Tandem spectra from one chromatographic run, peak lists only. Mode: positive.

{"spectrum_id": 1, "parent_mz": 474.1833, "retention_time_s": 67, "peaks": {"263.923": 3, "410.007": 1, "415.024": 2, "419.956": 4, "420.960": 2, "437.961": 95, "438.902": 27, "439.933": 7, "454.995": 1, "455.933": 100, "456.920": 30, "457.893": 4}}

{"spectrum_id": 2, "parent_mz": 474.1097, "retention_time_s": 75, "peaks": {"263.880": 4, "318.939": 1, "320.100": 2, "389.147": 1, "414.952": 1, "419.868": 5, "420.921": 1, "436.923": 2, "437.936": 82, "438.938": 30, "439.942": 6, "455.080": 3, "455.924": 100, "456.906": 25, "457.952": 8}}

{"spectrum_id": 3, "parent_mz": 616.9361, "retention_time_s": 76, "peaks": {"290.081": 11, "291.010": 2, "320.089": 100, "321.055": 13, "321.168": 2}}

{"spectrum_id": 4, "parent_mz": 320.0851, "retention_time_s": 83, "peaks": {"150.009": 2, "160.977": 2, "161.968": 19, "162.964": 2, "164.108": 3, "167.835": 1, "179.942": 1, "180.948": 2, "181.991": 2, "189.011": 2, "190.029": 17, "224.834": 1, "232.928": 1, "245.178": 2, "272.135": 10, "273.173": 1, "275.056": 1, "279.803": 2, "287.915": 2, "288.236": 2, "289.033": 1, "290.057": 100, "291.102": 12, "298.991": 1, "300.763": 2, "301.097": 2, "302.986": 2, "305.919": 2}}

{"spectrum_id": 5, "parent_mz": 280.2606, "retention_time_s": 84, "peaks": {"120.070": 3, "138.009": 1, "139.066": 1, "148.053": 5, "149.064": 1, "150.006": 2, "153.038": 13, "154.017": 4, "162.002": 1, "166.025": 1, "168.018": 2, "178.023": 1, "180.002": 100, "180.998": 4, "182.019": 10, "220.121": 1, "225.024": 1, "230.114": 1, "231.040": 2, "248.055": 4, "249.072": 3, "252.094": 3, "262.073": 3, "263.143": 1}}

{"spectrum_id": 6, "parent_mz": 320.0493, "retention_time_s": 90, "peaks": {"150.178": 1, "160.973": 4, "161.968": 23, "165.030": 1, "181.040": 1, "189.974": 14, "191.001": 2, "211.897": 1, "248.023": 1, "263.002": 2, "269.925": 1, "272.059": 5, "286.991": 1, "288.878": 2, "290.072": 100, "291.013": 15, "291.261": 1, "297.992": 1, "300.009": 2, "301.103": 2, "304.057": 1, "318.102": 1}}

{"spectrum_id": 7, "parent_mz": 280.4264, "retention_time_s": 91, "peaks": {"120.057": 3, "122.033": 1, "136.109": 1, "138.028": 1, "147.987": 5, "150.023": 2, "151.086": 2, "152.996": 11, "154.027": 2, "168.066": 1, "180.008": 100, "181.002": 6, "182.022": 14, "230.044": 2, "231.061": 1, "248.051": 2, "249.102": 3, "252.139": 3, "262.112": 2, "263.141": 2}}

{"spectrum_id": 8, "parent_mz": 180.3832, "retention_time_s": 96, "peaks": {"120.001": 45, "147.999": 62, "150.053": 35, "151.017": 24, "152.982": 100, "160.928": 11}}

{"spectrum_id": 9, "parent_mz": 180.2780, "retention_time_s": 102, "peaks": {"120.053": 76, "120.866": 22, "121.062": 5, "147.932": 27, "148.090": 8, "152.951": 100, "153.093": 22, "165.954": 42, "176.894": 22}}

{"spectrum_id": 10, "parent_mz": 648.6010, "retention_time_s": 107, "peaks": {"261.018": 15, "320.132": 37, "333.032": 9, "350.111": 10, "351.345": 19, "352.142": 17, "360.873": 10, "361.979": 18, "364.855": 35, "365.846": 14, "387.912": 10, "391.953": 100, "392.913": 48, "453.248": 12, "488.991": 16, "511.864": 12, "519.900": 11, "520.902": 13, "559.148": 14, "561.275": 17, "583.902": 10, "585.044": 22, "586.003": 17, "613.815": 9, "614.834": 13, "616.958": 10, "629.713": 10, "629.944": 13}}

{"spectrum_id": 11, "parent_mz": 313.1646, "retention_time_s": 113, "peaks": {"105.105": 21, "122.956": 20, "156.008": 12, "167.053": 12, "199.944": 95, "204.772": 21, "205.089": 13, "206.084": 14, "211.982": 14, "220.116": 22, "221.197": 26, "223.897": 13, "237.084": 11, "239.136": 19, "251.922": 11, "255.939": 61, "265.053": 10, "267.115": 24, "268.209": 14, "270.867": 24, "277.231": 11, "286.100": 16, "290.765": 36, "293.049": 28, "294.047": 26, "294.278": 17, "296.079": 11, "297.122": 100}}

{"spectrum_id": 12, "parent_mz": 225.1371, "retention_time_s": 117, "peaks": {"120.998": 8, "121.151": 8, "127.043": 7, "135.147": 14, "147.166": 25, "166.913": 11, "178.933": 12, "180.022": 6, "180.959": 21, "181.989": 4, "189.053": 8, "195.125": 17, "200.928": 9, "202.769": 5, "205.006": 34, "206.022": 6, "207.088": 100}}

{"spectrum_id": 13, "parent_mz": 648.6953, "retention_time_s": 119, "peaks": {"310.902": 9, "319.987": 22, "334.837": 17, "337.985": 7, "351.150": 17, "364.923": 17, "365.263": 8, "391.904": 100, "392.675": 9, "392.908": 24, "413.024": 9, "441.134": 27, "459.038": 11, "471.136": 7, "488.985": 9, "518.979": 12, "521.042": 8, "552.928": 7, "559.844": 9, "582.955": 10, "584.038": 8, "584.692": 9, "613.927": 13, "617.050": 17, "627.126": 11, "629.991": 10, "632.015": 8, "634.086": 9}}

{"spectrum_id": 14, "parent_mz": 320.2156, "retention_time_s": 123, "peaks": {"161.042": 1, "161.934": 23, "162.977": 2, "173.936": 1, "181.014": 3, "190.011": 8, "191.024": 3, "191.982": 4, "212.210": 1, "216.959": 1, "217.991": 1, "258.966": 2, "272.084": 9, "272.976": 3, "274.046": 4, "283.018": 2, "288.080": 3, "289.060": 1, "290.076": 100, "291.069": 13, "297.738": 1, "301.086": 6, "302.821": 2, "303.041": 2, "305.241": 1, "308.179": 1, "318.090": 2}}

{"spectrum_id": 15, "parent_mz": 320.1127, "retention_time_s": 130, "peaks": {"160.857": 2, "161.997": 20, "162.897": 1, "165.032": 5, "170.147": 1, "180.995": 4, "189.975": 10, "190.955": 1, "191.960": 5, "244.024": 2, "251.119": 1, "272.009": 13, "277.929": 2, "283.196": 2, "285.181": 1, "287.032": 2, "288.017": 2, "288.763": 3, "289.021": 2, "289.349": 2, "290.045": 100, "291.048": 12, "297.712": 2, "300.980": 2, "301.975": 2, "303.132": 1, "304.029": 2, "318.260": 2}}

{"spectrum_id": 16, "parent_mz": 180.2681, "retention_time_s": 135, "peaks": {"105.022": 30, "120.115": 100, "137.052": 44, "149.885": 2, "153.045": 57, "158.843": 49, "159.987": 24}}

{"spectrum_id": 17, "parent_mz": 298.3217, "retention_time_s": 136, "peaks": {"120.037": 2, "148.016": 2, "153.069": 4, "180.016": 53, "181.053": 8, "182.064": 4, "183.065": 1, "278.963": 3, "280.057": 100, "280.832": 5, "281.046": 6}}

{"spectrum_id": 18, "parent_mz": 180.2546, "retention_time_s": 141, "peaks": {"103.025": 20, "120.119": 7, "136.865": 41, "139.956": 3, "153.087": 100, "156.022": 9, "159.869": 27, "163.078": 2}}

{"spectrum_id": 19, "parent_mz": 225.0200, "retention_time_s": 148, "peaks": {"113.990": 14, "121.084": 8, "132.990": 7, "168.989": 2, "175.053": 3, "179.121": 14, "188.865": 2, "194.865": 4, "201.811": 11, "204.894": 1, "205.839": 6, "205.996": 2, "206.946": 100, "207.122": 10, "208.805": 6, "210.084": 4, "221.795": 3}}

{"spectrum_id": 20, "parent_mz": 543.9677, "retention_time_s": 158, "peaks": {"247.002": 4, "290.072": 6, "320.068": 100, "321.104": 14, "346.020": 4, "369.988": 9, "390.375": 2, "398.940": 2, "399.952": 2, "400.162": 3, "415.013": 2, "416.978": 8, "417.355": 2, "417.920": 12, "418.874": 3, "419.220": 4, "419.899": 5, "420.992": 2, "423.142": 3, "462.191": 3, "468.831": 2, "509.082": 3, "513.001": 3, "514.988": 9, "516.068": 3, "525.221": 3, "526.092": 2, "526.994": 4}}

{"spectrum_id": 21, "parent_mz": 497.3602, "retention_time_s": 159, "peaks": {"274.988": 1, "307.880": 1, "319.990": 3, "321.986": 1, "327.102": 7, "337.939": 4, "338.933": 3, "339.398": 2, "339.988": 8, "341.019": 2, "350.979": 6, "352.070": 2, "353.030": 3, "368.977": 100, "369.977": 34, "370.960": 7, "371.088": 2, "438.109": 1, "441.104": 2, "448.049": 6, "448.961": 2, "459.954": 4, "464.077": 1, "466.084": 13, "467.063": 3, "478.872": 2, "479.263": 2, "480.100": 4}}

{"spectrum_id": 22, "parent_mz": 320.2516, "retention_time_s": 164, "peaks": {"160.983": 2, "161.996": 18, "162.990": 1, "189.972": 11, "272.079": 12, "287.999": 1, "289.023": 3, "290.067": 100, "291.043": 16, "300.983": 2, "303.036": 3, "317.986": 2}}

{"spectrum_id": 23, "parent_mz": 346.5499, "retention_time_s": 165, "peaks": {"138.992": 3, "171.962": 3, "181.951": 4, "187.919": 2, "199.027": 3, "199.967": 100, "200.954": 24, "201.976": 10, "216.926": 3, "218.941": 25, "219.913": 4, "268.048": 3, "269.978": 2, "280.046": 3, "297.143": 2, "298.019": 52, "299.017": 11, "300.021": 6, "310.058": 11, "311.074": 13, "315.717": 6, "316.026": 44, "316.988": 7, "327.073": 10, "328.062": 49, "329.042": 57, "330.011": 7, "343.844": 3}}

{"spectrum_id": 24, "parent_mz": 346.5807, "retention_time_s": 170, "peaks": {"128.005": 3, "171.943": 6, "181.917": 3, "182.905": 3, "187.930": 4, "198.012": 3, "199.963": 100, "200.959": 19, "201.916": 6, "216.917": 4, "217.870": 5, "218.955": 18, "220.756": 3, "236.888": 4, "270.053": 4, "270.992": 4, "280.022": 3, "298.030": 51, "299.095": 11, "300.022": 6, "310.038": 7, "311.030": 11, "316.029": 27, "316.998": 15, "327.044": 14, "328.045": 41, "329.071": 68, "330.018": 7}}

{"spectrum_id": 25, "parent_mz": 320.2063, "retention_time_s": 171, "peaks": {"150.990": 1, "160.972": 3, "161.958": 20, "163.008": 3, "165.151": 1, "189.999": 13, "190.971": 2, "191.981": 3, "272.073": 7, "279.979": 1, "287.914": 3, "288.986": 2, "290.084": 100, "291.090": 12, "291.271": 2, "300.997": 3, "302.034": 2, "302.972": 5}}

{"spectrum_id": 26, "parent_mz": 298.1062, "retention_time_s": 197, "peaks": {"109.133": 2, "119.978": 1, "148.021": 2, "153.039": 4, "180.031": 55, "181.037": 5, "182.069": 3, "252.082": 1, "253.116": 1, "261.053": 1, "278.793": 1, "279.060": 2, "280.044": 100, "281.081": 8}}

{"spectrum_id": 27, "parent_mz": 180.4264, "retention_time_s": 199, "peaks": {"102.991": 45, "133.029": 74, "147.971": 80, "149.991": 88, "150.928": 47, "152.981": 100, "158.892": 10, "160.870": 35, "161.062": 70}}

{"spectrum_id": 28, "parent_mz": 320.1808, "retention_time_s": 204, "peaks": {"134.084": 2, "160.896": 1, "161.984": 26, "163.959": 2, "180.933": 3, "189.967": 15, "190.071": 3, "191.066": 3, "192.959": 2, "206.000": 1, "207.870": 2, "209.834": 2, "256.136": 3, "258.926": 4, "268.834": 2, "272.066": 8, "273.066": 6, "275.097": 3, "284.991": 2, "288.029": 2, "289.066": 1, "290.059": 100, "291.069": 17, "297.765": 2, "299.961": 4, "301.058": 16, "303.001": 4, "304.990": 2}}

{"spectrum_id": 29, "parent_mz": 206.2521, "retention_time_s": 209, "peaks": {"120.078": 84, "131.017": 10, "146.112": 100, "158.116": 60, "161.048": 9, "161.999": 60, "162.156": 24, "163.923": 6, "165.022": 10, "178.052": 17, "178.931": 55, "179.086": 15, "186.803": 55, "187.058": 54}}

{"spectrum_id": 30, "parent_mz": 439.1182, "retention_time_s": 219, "peaks": {"211.085": 16, "231.017": 83, "276.116": 20, "281.802": 16, "320.118": 29, "350.973": 25, "363.085": 17, "374.210": 15, "376.101": 14, "377.959": 14, "384.083": 18, "393.970": 14, "396.940": 100, "397.974": 40, "398.827": 27, "414.412": 18, "414.859": 15, "415.460": 26, "415.704": 46, "416.052": 33, "416.708": 24, "419.202": 23, "420.050": 23, "420.314": 23, "421.040": 17, "421.910": 28, "423.072": 17, "423.897": 13}}

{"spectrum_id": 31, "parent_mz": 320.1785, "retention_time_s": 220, "peaks": {"150.077": 1, "161.967": 18, "167.084": 1, "181.048": 1, "189.978": 11, "190.950": 2, "195.053": 1, "218.881": 1, "223.053": 1, "231.027": 1, "258.928": 1, "263.022": 1, "268.804": 1, "271.140": 2, "272.049": 13, "273.085": 2, "283.026": 1, "288.961": 2, "289.144": 1, "290.059": 100, "290.786": 1, "291.038": 13, "300.032": 1, "300.928": 15, "302.002": 7, "303.022": 4, "313.803": 1, "317.084": 2}}

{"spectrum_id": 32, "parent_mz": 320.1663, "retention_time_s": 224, "peaks": {"133.084": 1, "134.022": 2, "160.883": 1, "161.941": 26, "165.065": 3, "181.019": 3, "190.011": 15, "191.987": 2, "200.928": 2, "201.991": 2, "216.959": 1, "247.053": 2, "253.826": 1, "254.211": 2, "256.959": 3, "259.086": 3, "272.044": 7, "275.030": 3, "277.897": 1, "284.077": 2, "285.045": 3, "289.029": 3, "290.069": 100, "291.045": 9, "293.022": 2, "300.983": 18, "302.053": 6, "302.987": 8}}

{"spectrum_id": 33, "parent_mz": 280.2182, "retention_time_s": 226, "peaks": {"109.110": 2, "120.058": 6, "123.075": 2, "136.077": 2, "139.087": 1, "147.966": 4, "150.015": 3, "152.994": 10, "154.009": 1, "162.004": 1, "168.067": 2, "174.047": 1, "180.024": 100, "181.027": 5, "182.036": 8, "188.039": 1, "216.944": 1, "230.223": 1, "230.954": 1, "234.070": 1, "238.115": 2, "248.100": 2, "249.088": 2, "252.147": 4, "261.011": 11, "262.090": 5, "263.117": 1, "268.922": 1}}

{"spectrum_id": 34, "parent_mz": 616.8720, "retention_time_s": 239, "peaks": {"290.066": 9, "291.086": 1, "318.084": 4, "319.034": 12, "320.082": 100, "321.097": 19, "377.147": 1, "575.213": 2}}

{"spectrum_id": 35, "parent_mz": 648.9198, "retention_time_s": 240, "peaks": {"242.057": 4, "268.897": 4, "320.124": 12, "331.022": 4, "334.981": 4, "351.072": 27, "352.045": 100, "353.042": 10, "353.438": 6, "391.797": 8, "391.978": 6, "428.012": 5, "428.772": 5, "441.024": 4, "441.982": 4, "472.570": 4, "518.921": 10, "522.931": 6, "543.431": 5, "574.869": 5, "584.992": 7, "585.913": 9, "586.897": 4, "605.710": 6, "611.830": 6, "613.954": 5, "629.850": 6, "631.713": 5}}

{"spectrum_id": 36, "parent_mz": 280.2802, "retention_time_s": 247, "peaks": {"118.995": 1, "120.054": 2, "121.994": 1, "123.040": 2, "137.976": 2, "147.977": 7, "149.980": 2, "153.036": 11, "154.071": 3, "162.007": 2, "168.065": 2, "178.016": 1, "180.009": 100, "181.039": 8, "182.065": 11, "183.001": 2, "188.040": 1, "219.080": 1, "220.099": 1, "230.083": 2, "248.059": 1, "249.067": 2, "252.076": 4, "259.945": 1, "260.963": 2, "262.084": 4, "263.114": 2}}

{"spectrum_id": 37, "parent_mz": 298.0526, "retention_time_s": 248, "peaks": {"147.991": 1, "152.992": 4, "153.125": 1, "180.026": 56, "181.069": 3, "182.031": 5, "242.068": 1, "252.147": 2, "261.071": 1, "262.054": 1, "278.085": 2, "278.937": 2, "280.041": 100, "281.052": 5}}

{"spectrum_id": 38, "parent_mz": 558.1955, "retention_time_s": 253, "peaks": {"261.042": 42, "290.039": 8, "307.021": 9, "319.028": 53, "320.066": 98, "321.120": 19, "324.902": 7, "433.947": 14, "435.998": 12, "436.879": 10, "437.955": 62, "438.983": 24, "439.899": 11, "449.953": 8, "450.898": 7, "461.922": 16, "462.949": 10, "495.944": 24, "496.932": 18, "497.940": 100, "498.908": 48, "499.955": 10, "509.933": 16, "510.898": 8, "521.950": 17, "522.875": 7, "539.948": 28, "540.962": 12}}

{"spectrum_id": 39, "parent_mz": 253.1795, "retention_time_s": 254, "peaks": {"189.007": 4, "191.008": 7, "192.999": 6, "205.010": 20, "208.994": 4, "217.031": 61, "218.030": 1, "232.903": 2, "233.131": 2, "235.013": 100, "235.990": 4}}

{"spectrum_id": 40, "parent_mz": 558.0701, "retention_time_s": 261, "peaks": {"261.013": 9, "262.060": 1, "290.112": 10, "318.117": 1, "319.074": 5, "320.085": 100, "321.082": 14, "500.901": 1, "512.921": 2}}

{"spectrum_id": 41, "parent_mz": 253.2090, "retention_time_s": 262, "peaks": {"107.084": 7, "121.084": 4, "123.982": 8, "133.151": 9, "136.924": 4, "154.036": 20, "169.169": 3, "175.061": 5, "178.022": 5, "179.056": 5, "189.017": 18, "191.106": 4, "192.025": 8, "192.961": 19, "205.122": 13, "206.056": 4, "207.122": 4, "209.021": 5, "210.772": 4, "215.038": 9, "217.030": 79, "221.005": 16, "223.029": 4, "233.045": 31, "234.125": 22, "235.017": 100, "236.874": 6, "250.960": 3}}

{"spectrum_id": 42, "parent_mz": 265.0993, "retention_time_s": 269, "peaks": {"137.023": 2, "161.014": 6, "163.100": 3, "175.014": 4, "177.043": 12, "179.040": 2, "181.047": 2, "189.006": 9, "191.040": 44, "192.049": 1, "192.960": 2, "203.040": 6, "204.998": 12, "207.006": 83, "208.072": 2, "218.996": 24, "220.041": 2, "221.067": 20, "227.116": 2, "229.017": 12, "233.008": 2, "235.020": 100, "236.017": 3, "242.928": 1, "245.037": 3, "246.115": 1, "246.968": 25, "248.012": 2}}

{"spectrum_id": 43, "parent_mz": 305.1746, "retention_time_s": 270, "peaks": {"107.077": 9, "182.959": 11, "184.022": 14, "185.990": 11, "193.105": 9, "194.147": 11, "197.084": 6, "198.210": 10, "203.054": 12, "225.991": 10, "232.834": 12, "238.959": 13, "242.303": 7, "243.017": 100, "243.918": 17, "245.108": 18, "246.054": 12, "256.022": 10, "259.078": 22, "268.240": 8, "269.021": 14, "277.865": 17, "282.177": 17, "285.081": 65, "285.953": 16, "287.022": 59, "288.020": 7, "294.959": 7}}

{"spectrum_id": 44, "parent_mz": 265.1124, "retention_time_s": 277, "peaks": {"139.039": 23, "140.866": 5, "149.106": 15, "153.071": 13, "161.055": 8, "163.090": 13, "177.000": 5, "185.144": 5, "187.022": 10, "189.058": 26, "190.992": 15, "196.115": 10, "201.090": 7, "203.043": 7, "205.013": 10, "206.932": 33, "216.988": 17, "219.064": 41, "220.947": 10, "222.960": 12, "229.064": 28, "231.882": 9, "232.803": 6, "235.002": 39, "245.049": 44, "246.111": 17, "247.033": 100, "248.032": 14}}

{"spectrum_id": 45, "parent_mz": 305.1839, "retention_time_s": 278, "peaks": {"115.106": 3, "115.959": 5, "149.147": 5, "152.991": 7, "186.086": 4, "194.928": 4, "208.053": 4, "211.115": 4, "214.910": 5, "218.115": 5, "229.134": 6, "232.042": 10, "242.087": 5, "242.948": 11, "258.997": 10, "259.153": 6, "262.147": 4, "262.928": 3, "264.119": 5, "267.084": 4, "275.005": 6, "275.833": 5, "280.734": 6, "285.020": 22, "286.001": 42, "286.957": 100, "287.898": 11, "288.040": 10}}

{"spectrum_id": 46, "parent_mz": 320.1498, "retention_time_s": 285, "peaks": {"121.084": 2, "127.099": 2, "150.154": 3, "151.039": 3, "155.053": 1, "160.943": 1, "161.951": 18, "165.003": 2, "190.046": 12, "191.014": 2, "219.928": 1, "230.970": 2, "260.116": 2, "268.818": 1, "269.959": 1, "272.041": 11, "277.072": 4, "283.070": 3, "285.101": 1, "289.013": 5, "290.087": 100, "291.073": 13, "293.084": 1, "296.928": 2, "299.939": 4, "301.003": 34, "302.003": 11, "302.968": 7}}

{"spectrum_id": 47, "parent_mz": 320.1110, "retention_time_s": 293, "peaks": {"161.023": 2, "161.970": 18, "168.139": 2, "178.961": 2, "189.975": 7, "191.007": 2, "206.085": 1, "207.173": 1, "242.022": 2, "244.803": 2, "259.156": 3, "265.116": 1, "272.081": 6, "274.218": 2, "275.983": 2, "283.065": 2, "284.906": 2, "285.171": 2, "287.935": 1, "289.019": 2, "290.036": 100, "291.042": 9, "300.006": 6, "301.010": 11, "301.896": 5, "302.984": 5, "309.995": 2, "312.929": 2}}

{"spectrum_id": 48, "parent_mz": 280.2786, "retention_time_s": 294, "peaks": {"120.041": 4, "125.040": 2, "137.024": 2, "138.101": 2, "147.972": 5, "150.024": 3, "152.983": 7, "154.057": 2, "165.017": 2, "168.990": 2, "180.007": 100, "181.009": 2, "182.049": 12, "192.973": 3, "205.887": 2, "207.077": 4, "219.130": 4, "230.092": 7, "234.109": 2, "236.040": 2, "245.026": 9, "248.058": 5, "249.114": 4, "252.158": 4, "260.097": 3, "260.992": 15, "262.027": 6, "263.015": 55}}

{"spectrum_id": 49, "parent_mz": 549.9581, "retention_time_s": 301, "peaks": {"268.870": 13, "269.815": 21, "302.991": 28, "407.150": 14, "418.040": 53, "419.827": 17, "463.029": 18, "470.741": 19, "480.152": 15, "488.180": 12, "488.992": 35, "491.024": 21, "491.924": 26, "493.060": 22, "501.985": 11, "504.062": 19, "504.882": 14, "506.034": 21, "506.986": 29, "511.944": 18, "513.993": 18, "514.991": 29, "518.016": 19, "518.937": 15, "530.966": 100, "532.059": 36, "533.022": 79, "533.954": 25}}

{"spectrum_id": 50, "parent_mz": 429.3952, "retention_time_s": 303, "peaks": {"169.046": 4, "205.033": 8, "208.002": 12, "215.094": 8, "221.012": 6, "223.014": 24, "224.088": 5, "230.991": 15, "339.028": 4, "349.046": 4, "357.107": 4, "365.039": 11, "367.005": 17, "368.084": 4, "376.990": 22, "382.983": 53, "385.018": 17, "385.986": 3, "392.961": 30, "393.958": 7, "395.038": 35, "396.955": 3, "398.030": 5, "410.127": 5, "410.993": 100, "412.000": 23, "412.945": 29, "421.788": 4}}

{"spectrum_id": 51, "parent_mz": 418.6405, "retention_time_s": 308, "peaks": {"219.042": 3, "222.880": 2, "224.857": 3, "226.759": 3, "244.968": 2, "258.903": 2, "306.022": 68, "307.076": 4, "312.958": 2, "318.008": 6, "320.914": 2, "329.870": 5, "330.926": 4, "331.946": 6, "346.055": 100, "347.064": 10, "356.899": 10, "358.963": 7, "381.961": 20, "383.928": 3, "384.133": 4, "387.006": 4, "396.118": 2, "399.064": 5, "399.911": 3, "400.097": 3, "401.098": 3, "402.178": 2}}

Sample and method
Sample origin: Fungi
Mass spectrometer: amaZon X
Preparation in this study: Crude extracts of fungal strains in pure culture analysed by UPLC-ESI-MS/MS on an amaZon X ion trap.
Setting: root endosphere isolate
Material: crude extract of pure fungal culture
Method: UPLC-ESI-MS/MS, amaZon X
Project: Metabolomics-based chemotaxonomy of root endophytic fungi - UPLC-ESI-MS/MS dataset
